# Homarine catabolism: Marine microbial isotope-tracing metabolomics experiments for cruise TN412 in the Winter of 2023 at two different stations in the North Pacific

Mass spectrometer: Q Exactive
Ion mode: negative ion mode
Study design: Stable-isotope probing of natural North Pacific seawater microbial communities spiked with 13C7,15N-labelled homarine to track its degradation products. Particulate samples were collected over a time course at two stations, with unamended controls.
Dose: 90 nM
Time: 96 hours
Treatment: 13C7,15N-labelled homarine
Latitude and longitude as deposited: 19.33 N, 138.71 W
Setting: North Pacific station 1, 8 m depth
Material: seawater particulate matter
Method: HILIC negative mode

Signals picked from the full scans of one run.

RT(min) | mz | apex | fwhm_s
20.80 | 127.050 | 1.3e5 | 9
20.80 | 93.044 | 6.6e4 | 6
20.80 | 241.084 | 5.9e4 | 8
20.80 | 242.105 | 4.9e4 | 7
20.82 | 157.051 | 4.3e5 | 9
20.82 | 110.035 | 4.1e5 | 5
20.82 | 121.040 | 3.9e5 | 9
20.82 | 119.024 | 3.0e5 | 9
20.82 | 89.013 | 2.2e5 | 7
20.82 | 172.062 | 2.0e5 | 9
20.82 | 188.057 | 1.3e5 | 7
20.82 | 180.077 | 9.8e4 | 7
20.82 | 158.035 | 8.9e4 | 7
20.82 | 192.077 | 6.2e4 | 6
20.82 | 132.039 | 5.6e4 | 7
20.82 | 146.046 | 5.5e4 | 6
20.82 | 182.047 | 5.2e4 | 8
20.83 | 103.029 | 6.1e4 | 7
20.83 | 137.071 | 4.7e4 | 7
20.83 | 61.037 | 4.5e4 | 9
20.85 | 108.019 | 4.5e5 | 10
20.85 | 159.067 | 4.2e5 | 10
20.85 | 190.073 | 1.7e5 | 7
20.85 | 243.100 | 6.0e4 | 7
20.85 | 149.082 | 4.7e4 | 6
20.85 | 69.016 | 4.6e4 | 8
20.85 | 93.028 | 4.5e4 | 8
20.86 | 125.035 | 3.5e5 | 9
20.86 | 162.067 | 3.4e5 | 10
20.86 | 144.056 | 2.5e5 | 11
20.86 | 140.046 | 2.2e5 | 9
20.86 | 146.035 | 1.9e5 | 9
20.86 | 164.046 | 1.9e5 | 10
20.86 | 202.073 | 1.6e5 | 10
20.86 | 114.019 | 1.6e5 | 10
20.86 | 218.068 | 9.5e4 | 8
20.86 | 126.030 | 9.3e4 | 7
20.86 | 66.017 | 7.2e4 | 6
20.86 | 156.041 | 5.9e4 | 7
20.86 | 61.010 | 5.6e4 | 10
20.86 | 188.094 | 5.2e4 | 8
20.86 | 164.057 | 5.0e4 | 8
20.86 | 141.020 | 4.8e4 | 7
20.86 | 153.041 | 4.6e4 | 9
20.89 | 187.958 | 4.9e4 | 8
20.92 | 61.017 | 2.5e5 | 6
20.92 | 256.923 | 5.9e4 | 41
20.94 | 61.004 | 7.5e4 | 8
20.94 | 93.019 | 5.7e4 | 15
20.96 | 311.897 | 1.3e5 | 8
20.96 | 311.399 | 7.5e4 | 26
20.96 | 310.898 | 7.3e4 | 18
20.96 | 220.938 | 6.2e4 | 9
20.97 | 214.081 | 1.2e5 | 28
20.97 | 143.035 | 1.1e5 | 56
20.97 | 119.043 | 5.5e4 | 17
21.02 | 89.013 | 2.7e5 | 8
21.02 | 119.060 | 1.6e5 | 26
21.02 | 228.089 | 1.6e5 | 23
21.02 | 185.083 | 1.4e5 | 12
21.02 | 158.072 | 1.4e5 | 5
21.02 | 93.045 | 1.2e5 | 28
21.02 | 243.100 | 1.0e5 | 8
21.02 | 213.089 | 7.8e4 | 9
21.02 | 112.998 | 7.4e4 | 19
21.02 | 153.066 | 6.9e4 | 10
21.02 | 96.032 | 6.4e4 | 19
21.02 | 167.046 | 6.2e4 | 11
21.02 | 181.073 | 5.9e4 | 9
21.02 | 158.055 | 4.5e4 | 24
21.04 | 156.056 | 1.2e5 | 34
21.04 | 232.084 | 8.2e4 | 33
21.04 | 176.065 | 6.0e4 | 43
21.04 | 93.019 | 5.1e4 | 10
21.05 | 210.059 | 1.0e5 | 30
21.07 | 103.029 | 5.9e4 | 49
21.08 | 92.049 | 1.3e5 | 222
21.10 | 230.105 | 8.0e4 | 49
21.10 | 230.068 | 5.1e4 | 10
21.10 | 237.089 | 4.5e4 | 11
21.13 | 210.078 | 1.1e5 | 51
21.13 | 139.014 | 5.0e4 | 20
21.15 | 129.055 | 5.5e4 | 10
21.16 | 61.996 | 4.5e5 | 40
21.16 | 115.050 | 7.2e4 | 17
21.18 | 149.046 | 3.8e5 | 26
21.18 | 137.035 | 3.6e5 | 24
21.18 | 177.078 | 3.3e5 | 26
21.18 | 144.056 | 3.0e5 | 45
21.18 | 84.019 | 2.7e5 | 26
21.18 | 113.035 | 2.6e5 | 23
21.18 | 173.083 | 2.1e5 | 27
21.18 | 135.030 | 1.6e5 | 17
21.18 | 158.047 | 1.6e5 | 15
21.18 | 79.029 | 1.6e5 | 26
21.18 | 205.073 | 1.5e5 | 26
21.18 | 61.017 | 1.4e5 | 12
21.18 | 141.030 | 1.2e5 | 12
21.18 | 108.044 | 1.0e5 | 6
21.18 | 97.003 | 1.0e5 | 33
